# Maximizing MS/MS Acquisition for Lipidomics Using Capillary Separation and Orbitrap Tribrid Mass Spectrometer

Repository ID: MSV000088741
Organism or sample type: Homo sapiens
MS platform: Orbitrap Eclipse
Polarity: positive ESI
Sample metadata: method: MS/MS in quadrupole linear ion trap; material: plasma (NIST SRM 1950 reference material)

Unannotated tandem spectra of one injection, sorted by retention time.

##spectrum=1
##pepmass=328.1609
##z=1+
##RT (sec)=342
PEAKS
- 56.991;4.8
- 57.996;9.3
- 73.049;11.9
- 81.072;25.3
- 84.037;20.1
- 91.036;7.5
- 99.003;28.9
- 102.058;15.4
- 115.085;4.8
- 123.085;53.5
- 143.154;38.0
- 144.956;23.5
- 156.039;12.5
- 159.058;11.2
- 164.057;8.9
- 164.853;7.2
- 171.217;5.8
- 174.968;4.9
- 183.971;13.0
- 186.845;7.6
- 187.168;5.1
- 202.077;56.2
- 216.193;31.3
- 221.036;75.2
- 225.018;39.0
- 227.084;7.5
- 228.034;13.5
- 233.042;7.8
- 234.249;4.5
- 239.061;100.0
- 243.260;13.3
- 245.214;10.0
- 245.962;4.9
- 250.020;6.2
- 286.041;5.1
- 291.360;5.3
//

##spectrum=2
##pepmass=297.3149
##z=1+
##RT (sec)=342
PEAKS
- 54.945;24.2
- 56.932;26.9
- 58.925;3.5
- 68.986;17.6
- 71.026;13.0
- 73.055;15.1
- 75.008;3.3
- 81.072;21.7
- 83.035;13.9
- 84.938;11.7
- 86.949;6.1
- 91.039;50.0
- 92.065;6.0
- 92.959;10.1
- 94.944;4.4
- 97.096;14.1
- 99.107;6.3
- 107.059;4.0
- 111.022;10.0
- 120.965;8.6
- 127.132;4.6
- 139.089;8.6
- 156.157;3.5
- 160.955;6.5
- 165.152;5.8
- 173.103;4.2
- 179.032;3.7
- 225.022;43.3
- 225.893;21.0
- 226.937;100.0
- 227.978;4.5
- 228.917;18.9
- 279.022;10.2
- 280.089;5.2
- 281.060;15.7
- 282.941;31.3
//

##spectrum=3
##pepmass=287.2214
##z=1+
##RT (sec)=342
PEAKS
- 57.018;11.7
- 57.913;10.1
- 68.969;42.6
- 71.046;14.9
- 72.936;16.0
- 81.034;15.8
- 82.911;22.6
- 90.955;16.1
- 99.087;100.0
- 109.078;12.7
- 111.102;31.9
- 133.074;9.5
- 143.140;18.3
- 147.145;10.1
- 149.021;11.9
- 151.070;11.5
- 158.882;14.3
- 160.005;11.9
- 160.917;23.7
- 161.932;20.3
- 163.142;14.8
- 166.907;46.9
- 170.982;14.3
- 182.804;10.8
- 183.114;9.9
- 185.112;9.8
- 189.008;20.8
- 208.909;10.9
- 213.122;13.4
- 214.796;22.4
- 215.125;21.6
- 218.143;14.7
- 218.905;12.1
- 226.940;9.6
- 244.909;15.5
- 269.151;24.0
//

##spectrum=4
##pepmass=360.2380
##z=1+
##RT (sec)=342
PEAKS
- 54.898;8.4
- 56.954;7.1
- 72.927;14.7
- 74.000;5.4
- 81.095;15.6
- 88.077;8.0
- 90.998;9.3
- 98.993;100.0
- 100.059;20.4
- 101.054;23.2
- 101.895;11.4
- 104.875;8.3
- 115.049;29.7
- 141.953;18.4
- 145.007;5.7
- 146.136;7.8
- 159.056;37.3
- 162.090;6.3
- 163.010;64.6
- 163.983;31.8
- 165.120;10.2
- 176.013;13.6
- 184.044;7.8
- 201.949;6.4
- 216.097;71.7
- 217.085;5.7
- 218.961;17.1
- 220.105;7.5
- 223.827;7.6
- 236.860;5.6
- 254.995;13.0
- 260.010;22.9
- 270.271;5.7
- 271.170;22.8
- 299.140;6.9
- 345.957;7.4
//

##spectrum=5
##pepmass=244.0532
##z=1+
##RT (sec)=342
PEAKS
- 54.915;7.3
- 55.960;2.4
- 56.908;2.1
- 72.918;1.4
- 83.083;6.8
- 84.088;10.3
- 85.988;1.6
- 99.066;7.3
- 100.035;4.3
- 101.094;1.7
- 102.097;4.7
- 109.128;1.7
- 126.032;5.7
- 132.957;1.5
- 140.097;1.9
- 140.911;1.5
- 142.924;2.0
- 144.043;2.5
- 145.113;9.8
- 157.027;1.6
- 161.046;1.4
- 162.870;2.8
- 163.212;1.5
- 165.070;4.1
- 166.060;4.5
- 174.075;2.1
- 177.061;3.7
- 185.957;2.1
- 188.938;2.0
- 202.008;8.1
- 204.022;100.0
- 216.766;1.6
- 217.196;2.2
- 222.015;77.3
- 227.162;7.9
- 228.145;1.9
//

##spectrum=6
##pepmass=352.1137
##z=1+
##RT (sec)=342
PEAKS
- 54.891;5.0
- 80.924;10.6
- 90.873;1.7
- 98.992;100.0
- 101.052;4.1
- 102.080;7.2
- 103.005;2.0
- 124.111;2.6
- 140.143;1.5
- 159.912;2.1
- 164.052;2.3
- 165.204;1.8
- 184.063;3.2
- 192.982;2.0
- 194.214;2.9
- 202.105;5.4
- 203.106;1.7
- 211.044;2.0
- 214.116;1.5
- 216.027;2.8
- 225.868;1.5
- 228.218;3.4
- 228.854;7.4
- 229.262;4.6
- 243.970;1.6
- 258.742;1.7
- 265.764;2.7
- 268.028;3.2
- 279.979;2.6
- 282.043;1.5
- 284.183;1.7
- 285.171;1.8
- 299.179;1.8
- 308.066;1.6
- 325.917;2.0
- 334.699;1.7
//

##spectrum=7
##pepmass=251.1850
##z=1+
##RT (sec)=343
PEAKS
- 55.975;7.2
- 56.983;41.1
- 58.950;100.0
- 84.950;9.7
- 89.038;20.3
- 90.956;13.5
- 99.115;9.3
- 101.078;15.6
- 101.917;18.7
- 119.986;33.1
- 121.128;9.8
- 123.114;11.6
- 140.025;17.5
- 145.084;7.9
- 148.926;16.8
- 151.813;5.7
- 162.035;6.5
- 163.973;9.0
- 176.014;9.6
- 177.818;6.7
- 180.019;15.8
- 185.851;5.5
- 191.206;6.7
- 196.093;33.0
- 197.914;19.7
- 200.953;17.9
- 206.161;6.6
- 207.149;7.9
- 207.955;20.6
- 210.076;5.3
- 211.004;14.5
- 224.105;20.6
- 228.988;28.5
- 234.056;11.3
- 235.106;40.1
- 236.095;6.3
//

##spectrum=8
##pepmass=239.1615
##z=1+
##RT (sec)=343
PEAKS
- 44.939;42.1
- 54.914;5.4
- 57.016;19.5
- 58.907;14.5
- 68.914;8.1
- 71.088;6.9
- 73.066;41.8
- 81.088;8.9
- 83.005;10.3
- 84.887;6.8
- 88.999;44.2
- 90.990;87.4
- 95.088;17.6
- 99.008;6.7
- 104.986;38.5
- 109.074;8.4
- 111.097;10.4
- 116.077;5.4
- 116.995;4.9
- 119.033;7.7
- 123.126;14.3
- 133.093;15.9
- 137.073;4.5
- 149.152;7.5
- 151.012;9.1
- 155.051;6.1
- 162.930;4.5
- 165.130;4.6
- 167.218;5.2
- 170.890;7.1
- 179.140;5.6
- 183.015;4.3
- 193.124;7.0
- 195.036;4.2
- 197.040;10.8
- 221.066;100.0
//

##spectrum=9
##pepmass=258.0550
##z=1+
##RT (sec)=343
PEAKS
- 54.914;6.7
- 56.975;11.1
- 57.921;54.2
- 71.992;2.8
- 81.085;10.7
- 83.087;4.7
- 84.075;6.8
- 85.084;3.6
- 86.015;4.9
- 95.033;6.4
- 100.094;3.0
- 101.073;7.4
- 104.135;4.1
- 105.053;5.3
- 107.040;4.0
- 108.980;3.8
- 112.013;3.9
- 118.147;3.8
- 123.108;24.2
- 140.114;8.1
- 158.078;16.3
- 159.956;3.4
- 168.018;4.4
- 173.994;6.8
- 176.032;5.8
- 183.981;4.5
- 186.190;7.8
- 199.869;3.8
- 202.015;25.7
- 205.054;3.1
- 212.046;41.3
- 214.025;19.5
- 223.046;2.8
- 229.964;100.0
- 239.934;2.9
- 248.095;2.7
//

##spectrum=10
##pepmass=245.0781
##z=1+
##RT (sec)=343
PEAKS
- 55.025;7.7
- 69.041;1.5
- 72.933;1.7
- 80.999;2.4
- 84.059;10.3
- 84.934;3.7
- 85.935;1.6
- 86.955;1.5
- 90.960;1.7
- 95.031;1.9
- 99.033;9.0
- 107.109;1.6
- 110.988;1.7
- 112.919;1.3
- 114.934;1.3
- 118.998;1.3
- 123.085;1.2
- 125.970;3.2
- 133.010;2.1
- 144.128;3.6
- 145.031;12.5
- 149.099;1.7
- 160.960;4.7
- 162.982;2.9
- 165.023;5.0
- 166.026;3.1
- 171.092;2.5
- 173.904;2.6
- 184.973;2.2
- 188.924;3.0
- 202.134;5.9
- 204.129;100.0
- 217.059;3.3
- 222.041;74.5
- 227.062;4.2
- 234.859;2.0
//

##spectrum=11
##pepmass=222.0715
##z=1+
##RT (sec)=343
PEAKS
- 54.962;4.2
- 56.959;3.3
- 59.045;2.6
- 68.957;3.1
- 73.063;18.6
- 74.105;3.5
- 75.032;7.7
- 81.029;1.6
- 83.065;1.5
- 89.053;2.6
- 90.952;17.2
- 92.088;2.0
- 93.067;9.5
- 95.052;3.0
- 97.071;2.7
- 99.048;2.5
- 99.989;3.8
- 105.025;1.8
- 107.033;5.1
- 111.124;1.6
- 119.039;1.2
- 121.010;4.1
- 123.148;2.5
- 135.071;2.7
- 145.080;1.2
- 148.976;100.0
- 150.906;1.3
- 161.011;1.1
- 163.080;1.4
- 166.959;1.4
- 177.037;7.0
- 178.874;5.2
- 186.887;1.3
- 205.071;19.3
- 208.977;7.6
- 210.831;1.1
//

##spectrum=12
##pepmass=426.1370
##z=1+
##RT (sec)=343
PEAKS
- 80.958;17.5
- 84.055;4.1
- 91.042;5.0
- 94.856;4.5
- 98.924;5.1
- 101.015;19.9
- 102.084;7.4
- 123.123;5.7
- 181.972;4.1
- 184.177;14.1
- 201.978;18.9
- 210.167;6.2
- 229.063;100.0
- 244.099;4.2
- 247.004;4.5
- 249.094;5.9
- 257.117;4.0
- 270.919;60.1
- 271.297;6.1
- 285.079;22.9
- 289.125;16.8
- 289.830;9.8
- 295.100;5.2
- 296.166;3.8
- 300.074;6.0
- 302.877;14.7
- 304.320;8.9
- 304.689;6.5
- 316.234;6.0
- 349.217;18.3
- 353.942;5.5
- 357.676;5.5
- 373.436;6.8
- 384.661;13.5
- 385.163;25.4
- 385.470;4.2
//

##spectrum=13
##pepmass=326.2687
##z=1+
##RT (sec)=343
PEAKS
- 56.963;22.6
- 58.903;100.0
- 69.985;6.7
- 71.054;16.7
- 81.096;8.7
- 81.990;6.5
- 83.017;14.1
- 85.059;17.1
- 88.058;34.4
- 88.934;16.2
- 91.027;5.5
- 99.066;10.4
- 102.040;7.4
- 121.034;20.8
- 123.023;6.0
- 142.074;23.9
- 164.011;6.1
- 164.987;14.8
- 182.884;22.5
- 183.217;12.0
- 185.083;8.1
- 189.238;5.1
- 201.851;12.5
- 202.236;5.3
- 203.136;7.1
- 203.969;5.4
- 210.123;5.3
- 212.119;5.6
- 226.948;6.1
- 239.103;9.6
- 241.090;6.2
- 247.988;10.7
- 251.941;5.7
- 261.802;6.1
- 307.924;19.0
- 309.169;7.0
//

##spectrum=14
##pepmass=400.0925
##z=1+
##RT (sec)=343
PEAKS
- 72.058;14.9
- 85.036;20.4
- 87.865;13.0
- 90.956;45.0
- 99.037;23.4
- 123.165;36.7
- 125.155;17.7
- 142.928;14.7
- 158.901;15.5
- 182.930;16.2
- 189.141;18.2
- 193.093;19.5
- 196.894;29.3
- 202.211;13.4
- 207.147;23.0
- 215.030;23.1
- 216.078;63.5
- 218.837;14.0
- 235.106;22.5
- 241.736;13.1
- 242.069;21.3
- 258.927;47.6
- 259.321;14.1
- 260.062;100.0
- 264.729;22.9
- 279.076;25.6
- 303.995;16.9
- 325.985;13.5
- 332.709;41.6
- 333.075;20.1
- 341.127;14.0
- 343.280;19.1
- 348.694;14.3
- 372.660;14.4
- 373.104;17.1
- 383.150;28.5
//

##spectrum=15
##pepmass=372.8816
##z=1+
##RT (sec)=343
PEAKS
- 72.971;27.5
- 81.045;12.8
- 91.059;100.0
- 92.037;8.2
- 93.020;10.5
- 99.028;10.3
- 102.116;16.7
- 103.046;9.2
- 123.064;31.1
- 124.013;8.7
- 143.172;17.9
- 158.971;22.9
- 168.962;22.8
- 184.014;12.1
- 184.832;7.1
- 203.038;10.5
- 215.765;19.8
- 216.166;12.1
- 227.072;11.1
- 231.939;17.1
- 236.803;11.6
- 245.931;17.1
- 247.133;10.9
- 250.025;13.1
- 264.996;11.5
- 284.861;16.6
- 285.216;18.2
- 285.862;14.6
- 287.000;55.4
- 300.927;9.2
- 302.891;12.9
- 304.827;15.2
- 327.021;6.9
- 354.827;6.8
- 355.241;20.6
- 356.988;39.2
//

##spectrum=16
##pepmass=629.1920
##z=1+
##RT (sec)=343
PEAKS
- 91.030;11.3
- 130.095;8.0
- 159.072;8.7
- 166.080;22.0
- 171.133;6.4
- 184.146;97.4
- 202.058;16.9
- 220.747;11.8
- 224.911;6.5
- 226.187;9.6
- 226.832;6.2
- 227.143;8.6
- 227.863;7.2
- 240.188;24.5
- 245.892;13.5
- 246.239;46.7
- 272.209;8.0
- 284.997;14.5
- 289.033;10.4
- 302.216;20.9
- 303.180;7.4
- 328.198;100.0
- 356.073;14.0
- 356.786;13.5
- 367.414;10.4
- 372.929;8.4
- 385.205;32.0
- 407.092;8.6
- 424.167;13.4
- 424.826;7.5
- 446.189;10.7
- 467.240;6.1
- 483.591;8.2
- 513.525;7.8
- 529.292;9.3
- 529.609;14.2
//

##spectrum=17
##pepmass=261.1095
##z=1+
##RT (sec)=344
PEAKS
- 56.935;16.2
- 69.006;9.1
- 71.056;16.4
- 80.972;53.8
- 84.953;13.6
- 85.950;17.6
- 88.992;8.0
- 94.970;11.8
- 107.117;9.0
- 111.046;7.8
- 112.960;24.1
- 113.958;14.6
- 119.027;8.0
- 127.113;14.7
- 133.036;19.4
- 134.948;10.6
- 137.094;14.8
- 149.069;21.2
- 158.956;38.1
- 159.913;20.6
- 161.032;25.2
- 167.018;15.4
- 183.076;11.4
- 185.140;8.5
- 185.997;9.4
- 187.199;15.6
- 189.102;10.1
- 201.088;19.0
- 203.050;7.7
- 205.144;22.8
- 214.943;28.1
- 215.939;27.7
- 217.121;8.1
- 218.984;68.1
- 237.877;15.3
- 243.179;100.0
//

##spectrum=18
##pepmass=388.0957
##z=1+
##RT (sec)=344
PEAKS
- 56.927;15.3
- 72.906;20.5
- 100.988;25.3
- 111.044;71.7
- 123.142;10.6
- 129.020;90.5
- 144.068;17.4
- 146.992;61.1
- 163.939;63.7
- 184.227;21.4
- 187.053;12.2
- 189.113;10.7
- 202.064;10.4
- 219.107;48.8
- 225.277;11.3
- 225.957;10.2
- 227.061;29.9
- 228.063;13.7
- 242.083;11.9
- 246.838;53.4
- 247.182;100.0
- 264.069;10.9
- 264.869;10.8
- 265.254;36.0
- 268.019;45.8
- 270.885;14.9
- 284.896;16.2
- 286.020;22.3
- 298.130;11.0
- 299.946;18.1
- 302.237;14.9
- 337.770;17.6
- 345.880;14.8
- 354.985;30.0
- 359.714;11.6
- 370.088;10.3
//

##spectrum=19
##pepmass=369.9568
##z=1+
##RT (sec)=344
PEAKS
- 58.037;3.6
- 80.953;5.3
- 84.012;3.0
- 90.967;27.2
- 99.098;4.4
- 123.068;9.8
- 140.098;6.3
- 145.075;3.3
- 149.034;67.1
- 150.067;44.4
- 164.051;3.3
- 166.994;72.2
- 168.047;38.5
- 171.114;3.1
- 172.070;3.4
- 193.026;2.9
- 202.074;15.3
- 218.095;4.9
- 225.046;2.7
- 225.845;3.3
- 226.202;4.4
- 227.023;3.5
- 228.979;2.9
- 250.202;2.8
- 281.049;3.2
- 281.990;12.6
- 284.069;5.2
- 297.999;9.3
- 299.072;35.2
- 300.049;100.0
- 301.995;7.3
- 302.307;3.3
- 319.781;2.8
- 324.846;3.3
- 326.894;4.0
- 327.986;19.2
//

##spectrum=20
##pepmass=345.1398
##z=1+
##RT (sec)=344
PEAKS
- 54.907;12.3
- 57.067;10.7
- 80.917;14.9
- 87.909;14.5
- 89.096;14.3
- 90.943;11.8
- 99.082;71.0
- 102.999;14.5
- 123.100;17.6
- 124.913;31.8
- 142.071;54.2
- 143.101;10.1
- 145.012;9.8
- 158.870;11.2
- 161.114;10.6
- 163.992;22.5
- 168.948;43.3
- 184.107;100.0
- 191.239;14.5
- 202.157;31.3
- 206.984;22.0
- 216.188;20.3
- 224.007;18.8
- 225.125;72.0
- 228.088;18.8
- 228.921;9.0
- 245.025;8.8
- 245.862;10.2
- 247.237;12.7
- 248.064;14.6
- 259.997;15.9
- 273.979;12.4
- 287.793;12.6
- 304.038;8.8
- 319.766;9.6
- 331.157;17.7
//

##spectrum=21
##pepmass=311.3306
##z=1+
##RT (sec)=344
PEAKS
- 54.916;2.1
- 56.987;7.0
- 58.971;2.9
- 68.997;2.4
- 73.038;17.4
- 80.949;3.3
- 83.072;5.9
- 84.955;3.2
- 91.064;16.6
- 93.068;1.1
- 95.116;2.0
- 97.047;2.5
- 101.088;1.7
- 102.111;1.4
- 110.909;3.8
- 123.099;3.4
- 128.971;1.0
- 143.118;1.4
- 148.966;1.2
- 174.940;1.2
- 200.904;1.1
- 221.128;73.5
- 222.039;1.5
- 223.183;1.9
- 225.013;38.7
- 226.926;5.0
- 228.189;2.0
- 238.063;1.7
- 239.104;100.0
- 241.168;1.9
- 275.222;1.2
- 292.851;1.2
- 293.269;1.6
//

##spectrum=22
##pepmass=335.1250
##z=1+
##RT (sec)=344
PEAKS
- 70.935;21.2
- 80.949;66.5
- 82.963;18.5
- 84.965;39.0
- 88.985;27.4
- 91.079;49.8
- 99.990;19.7
- 122.991;100.0
- 137.887;20.3
- 143.089;55.3
- 144.129;45.3
- 144.959;59.1
- 149.011;70.6
- 159.098;21.9
- 164.108;34.6
- 186.788;20.3
- 194.826;52.9
- 199.976;64.1
- 201.879;18.0
- 202.226;50.4
- 212.858;92.7
- 215.128;32.7
- 225.737;23.2
- 228.767;22.3
- 229.119;24.7
- 232.825;28.0
- 243.777;21.1
- 245.191;45.8
- 246.244;50.2
- 268.086;48.8
- 285.114;22.7
- 287.348;19.8
- 288.064;35.7
- 308.035;40.4
- 317.853;18.4
- 319.249;23.3
//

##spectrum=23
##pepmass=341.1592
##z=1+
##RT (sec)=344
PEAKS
- 54.928;12.0
- 56.965;1.3
- 71.092;1.7
- 73.036;66.8
- 74.909;4.2
- 80.987;4.7
- 89.049;1.0
- 91.121;66.8
- 92.973;1.4
- 97.061;1.2
- 99.038;100.0
- 131.059;1.6
- 133.124;1.1
- 140.134;2.5
- 142.938;3.6
- 145.097;1.3
- 164.804;2.1
- 172.846;1.1
- 203.074;1.4
- 204.781;1.2
- 205.177;2.1
- 215.132;1.4
- 220.881;1.2
- 222.921;2.5
- 244.944;2.6
- 247.068;1.0
- 252.923;1.1
- 258.762;1.6
- 268.879;1.6
- 269.261;1.4
- 272.814;8.4
- 273.132;3.0
- 282.985;1.5
- 299.865;2.5
- 323.236;1.3
- 324.957;25.3
//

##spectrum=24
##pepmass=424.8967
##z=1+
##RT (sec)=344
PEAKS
- 80.945;5.2
- 84.037;2.9
- 90.863;38.6
- 99.103;5.5
- 100.029;7.2
- 102.138;10.1
- 123.114;3.3
- 164.004;7.7
- 171.000;2.6
- 220.994;100.0
- 246.902;4.5
- 249.076;5.4
- 261.014;2.8
- 284.077;4.6
- 288.948;53.6
- 293.010;2.4
- 295.138;3.0
- 298.862;8.7
- 301.941;11.3
- 302.289;3.6
- 306.889;5.9
- 309.989;3.0
- 310.742;4.1
- 318.666;2.4
- 329.125;3.7
- 334.803;2.8
- 338.816;2.8
- 345.052;3.2
- 356.699;3.6
- 357.120;4.5
- 365.222;7.3
- 367.131;3.1
- 374.763;4.4
- 384.708;12.9
- 385.285;7.3
- 407.432;2.4
//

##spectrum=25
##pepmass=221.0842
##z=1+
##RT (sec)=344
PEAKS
- 54.938;2.0
- 56.957;1.7
- 58.939;1.4
- 72.942;21.2
- 74.048;2.8
- 75.027;8.6
- 81.023;2.7
- 82.056;1.3
- 82.958;1.9
- 85.087;1.5
- 89.013;2.9
- 92.099;2.0
- 93.111;13.3
- 97.080;1.7
- 98.951;1.9
- 100.033;3.8
- 105.010;1.4
- 107.111;1.8
- 109.082;3.1
- 120.999;4.9
- 125.129;1.3
- 132.902;1.3
- 135.103;2.1
- 137.058;1.8
- 139.085;1.7
- 144.993;2.1
- 149.055;100.0
- 150.974;1.5
- 158.986;1.6
- 163.117;2.3
- 164.963;1.3
- 167.013;1.8
- 177.000;5.9
- 179.007;3.7
- 204.968;26.9
- 208.914;9.3
//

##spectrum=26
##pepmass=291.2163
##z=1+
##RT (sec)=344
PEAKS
- 56.935;100.0
- 58.983;58.9
- 71.008;22.4
- 82.958;31.8
- 84.109;23.2
- 85.028;21.4
- 88.967;17.9
- 91.027;20.3
- 95.025;37.4
- 99.001;32.1
- 109.011;44.1
- 122.962;31.9
- 124.038;19.1
- 137.069;22.3
- 138.974;13.2
- 142.876;23.3
- 143.182;30.6
- 144.983;14.1
- 150.126;21.6
- 151.080;14.9
- 155.979;13.8
- 160.937;25.0
- 163.061;21.2
- 174.888;16.5
- 179.084;23.1
- 189.136;21.6
- 191.123;14.5
- 214.950;28.0
- 217.119;15.4
- 223.128;30.1
- 230.955;31.3
- 245.064;21.3
- 247.188;13.3
- 249.873;18.8
- 272.945;33.7
- 273.340;17.9
//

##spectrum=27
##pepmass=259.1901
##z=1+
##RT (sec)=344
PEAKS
- 55.005;3.9
- 55.895;3.9
- 84.028;4.7
- 86.094;19.4
- 87.992;4.1
- 95.110;4.6
- 99.082;5.5
- 99.859;4.2
- 100.965;5.5
- 101.919;4.3
- 111.019;6.1
- 113.937;4.9
- 127.974;9.2
- 128.935;21.7
- 129.982;9.6
- 135.083;4.4
- 136.884;4.9
- 138.961;7.5
- 140.948;9.8
- 142.059;7.8
- 145.830;3.8
- 154.913;4.0
- 157.010;17.6
- 157.920;4.9
- 158.962;75.3
- 161.046;3.8
- 166.998;35.9
- 168.946;6.6
- 175.032;5.3
- 183.055;18.2
- 184.983;15.5
- 187.079;6.1
- 203.154;7.0
- 213.108;35.1
- 214.947;100.0
- 240.843;6.0
//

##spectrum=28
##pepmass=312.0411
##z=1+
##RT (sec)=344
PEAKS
- 57.042;7.3
- 58.962;5.3
- 73.032;19.8
- 83.032;10.6
- 85.048;6.0
- 91.042;55.7
- 91.987;5.9
- 103.073;4.3
- 107.963;7.4
- 125.985;4.4
- 142.082;16.7
- 163.939;15.1
- 171.088;11.8
- 176.002;28.5
- 183.018;3.8
- 184.052;7.8
- 185.963;3.6
- 202.084;13.0
- 210.973;4.8
- 211.961;4.1
- 218.079;6.7
- 221.036;22.2
- 222.169;67.8
- 225.107;29.2
- 225.917;26.7
- 227.104;3.6
- 228.247;5.5
- 229.864;4.3
- 230.195;4.5
- 236.044;4.8
- 239.032;26.3
- 239.978;100.0
- 268.963;3.9
- 274.136;3.8
- 291.861;11.5
- 293.819;4.7
//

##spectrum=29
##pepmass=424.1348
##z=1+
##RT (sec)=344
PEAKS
- 56.937;3.9
- 59.013;1.6
- 80.932;1.7
- 90.860;3.2
- 99.017;100.0
- 109.122;1.6
- 123.087;4.4
- 157.054;2.6
- 164.097;1.8
- 184.211;2.6
- 189.071;1.7
- 202.192;4.6
- 205.211;1.7
- 214.787;2.0
- 228.088;2.5
- 233.056;2.5
- 254.761;2.6
- 282.202;4.1
- 282.981;13.7
- 284.146;1.8
- 287.963;4.2
- 293.699;2.6
- 300.121;11.7
- 301.121;17.8
- 309.834;5.0
- 311.816;1.8
- 318.659;2.5
- 324.261;3.4
- 327.756;2.7
- 337.712;3.8
- 350.701;1.6
- 352.091;5.6
- 355.873;2.7
- 387.806;1.7
- 406.104;2.7
- 414.938;1.9
//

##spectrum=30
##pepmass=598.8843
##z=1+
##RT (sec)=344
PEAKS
- 84.076;30.9
- 102.116;99.6
- 123.072;17.9
- 123.955;46.4
- 165.886;22.3
- 184.973;32.3
- 191.085;22.2
- 202.214;51.0
- 234.094;24.9
- 270.841;21.6
- 286.715;21.4
- 297.859;45.1
- 326.866;20.8
- 334.726;20.2
- 339.814;29.0
- 344.839;19.0
- 349.179;17.8
- 375.895;38.9
- 398.115;21.5
- 420.749;34.0
- 426.308;22.5
- 429.423;31.8
- 433.210;17.8
- 433.757;23.1
- 443.073;20.5
- 445.209;17.9
- 447.820;23.9
- 468.229;24.8
- 480.993;35.6
- 486.581;24.2
- 498.813;100.0
- 499.326;33.8
- 507.721;28.7
- 548.653;33.2
- 549.055;19.6
- 568.387;23.4
//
